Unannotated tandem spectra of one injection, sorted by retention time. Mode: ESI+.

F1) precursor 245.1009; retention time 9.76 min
Peak m/z,INTENSITY
245.0971,100
124.0898,29
226.1296,10
243.2819,9
112.9177,3

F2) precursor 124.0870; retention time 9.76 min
Peak m/z,INTENSITY
124.0870,100
107.0610,1

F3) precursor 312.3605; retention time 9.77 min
Peak m/z,INTENSITY
312.3623,100
310.3131,14
107.9718,12
178.8998,9
254.1516,8
260.8607,8
175.0311,6
158.9601,2
246.1082,2

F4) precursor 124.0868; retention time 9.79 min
Peak m/z,INTENSITY
124.0869,100
123.0912,16
124.1178,3
124.0426,3

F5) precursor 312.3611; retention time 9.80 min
Peak m/z,INTENSITY
312.3618,100
310.3106,11
158.9693,8
244.9988,7
254.1634,5
106.9500,4
258.2184,4
310.1689,4

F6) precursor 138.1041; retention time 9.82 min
Peak m/z,INTENSITY
138.1038,100
137.1148,20
138.1609,13
138.3509,8

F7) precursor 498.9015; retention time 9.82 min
Peak m/z,INTENSITY
226.9532,100
322.8641,48
90.9766,27
300.8826,20
323.8669,19
407.8316,18
233.0773,18
194.1344,17
298.8753,16
452.8524,14
200.9228,12
272.9769,11
278.1724,11
360.8542,11
390.8584,11
452.8177,7
216.0953,7
358.8954,7

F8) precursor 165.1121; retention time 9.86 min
Peak m/z,INTENSITY
124.0860,100
96.0771,63
107.0604,61
106.0890,38

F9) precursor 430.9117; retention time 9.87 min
Peak m/z,INTENSITY
226.9507,100
158.9622,85
90.9768,49
300.8744,38
429.2563,35
296.1166,31
134.0205,28
178.0673,27
161.1287,24
227.9529,23
260.9518,20
279.0882,19
362.9391,19
294.9618,19
160.9666,15
386.8896,15
429.3213,14
284.9626,10

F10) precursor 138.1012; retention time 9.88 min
Peak m/z,INTENSITY
138.1004,100
119.9612,21

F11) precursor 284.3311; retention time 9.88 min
Peak m/z,INTENSITY
284.3289,100
216.9216,21
83.0863,11
242.1134,10
80.9458,9
241.1232,8
216.1629,7
240.9087,7
200.9236,7
217.9440,6
282.7086,5

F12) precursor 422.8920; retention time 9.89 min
Peak m/z,INTENSITY
308.9073,100
222.9087,79
240.9192,76
241.9214,47
226.9445,46
300.8877,43
360.8484,34
378.8871,31
216.9209,30
361.3269,26
90.9761,25
218.9452,24
309.9332,23
376.9301,20
226.9804,19
245.8870,17
342.8388,16
184.8878,15

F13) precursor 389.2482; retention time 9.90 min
Peak m/z,INTENSITY
389.2512,100
387.2332,33
284.8482,17
318.9590,15
341.9705,4

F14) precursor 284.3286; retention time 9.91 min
Peak m/z,INTENSITY
284.3301,100
216.9224,13
90.9798,8
80.9777,6
240.2678,6
241.2865,5
158.9713,5
147.0283,5
240.9201,4
242.1992,4
199.0991,3
282.2791,3
199.1189,2
218.9150,2
222.9210,1

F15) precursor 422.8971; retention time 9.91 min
Peak m/z,INTENSITY
240.9149,100
308.9077,98
216.9189,59
342.8382,45
320.8575,35
222.9108,28
376.9013,28
309.9023,27
376.9172,26
223.9036,24
360.8569,24
421.2306,23
310.9007,21
280.9137,19
403.9341,19
90.9761,19
330.8805,19
262.9149,18

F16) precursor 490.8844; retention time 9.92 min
Peak m/z,INTENSITY
240.9184,100
308.9074,84
444.8846,68
382.8324,47
376.9005,40
398.8745,33
304.8780,27
489.3376,26
391.8496,24
445.8809,23
222.9057,22
312.8850,21
285.8148,21
223.9063,20
426.8217,20
289.9145,20
226.9529,19
318.7930,19

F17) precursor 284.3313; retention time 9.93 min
Peak m/z,INTENSITY
284.3292,100
216.9247,15
80.9421,4
240.9183,4
204.0803,4
123.0462,3
228.1119,3
176.1189,3
241.2568,3
266.2289,2
266.2704,1

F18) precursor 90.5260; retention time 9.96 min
Peak m/z,INTENSITY
88.0235,100
79.0179,87
74.9365,19

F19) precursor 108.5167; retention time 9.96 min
Peak m/z,INTENSITY
89.9627,100
106.0350,59
98.0155,52
79.0186,47
100.0132,40
88.0228,37

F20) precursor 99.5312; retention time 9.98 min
Peak m/z,INTENSITY
88.0232,100
97.0283,58
79.0182,25
78.9992,5
89.0247,4
96.0093,3
91.0264,3
74.9358,2
87.0007,2

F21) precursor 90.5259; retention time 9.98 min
Peak m/z,INTENSITY
88.0236,100
79.0185,21

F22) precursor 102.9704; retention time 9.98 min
Peak m/z,INTENSITY
84.9598,100
102.9691,28
88.0236,19
79.0175,15
97.0292,8
100.0343,6
84.9997,3
90.0201,2

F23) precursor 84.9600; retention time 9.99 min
Peak m/z,INTENSITY
84.9588,100

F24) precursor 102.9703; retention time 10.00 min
Peak m/z,INTENSITY
84.9607,100
102.9701,30
88.0237,24
97.0288,17
79.0182,16
100.0296,3
99.0241,3
85.0008,2

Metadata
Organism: Homo sapiens
Acquired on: maXis
Study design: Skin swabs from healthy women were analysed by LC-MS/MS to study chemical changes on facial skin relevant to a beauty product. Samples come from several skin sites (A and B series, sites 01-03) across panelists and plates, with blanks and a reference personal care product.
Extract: ethanol-water 1:1
Material: facial skin swab
Method: C18 reverse phase, ESI positive, maXis
Clinical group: healthy
Project: Shiseido skin samples
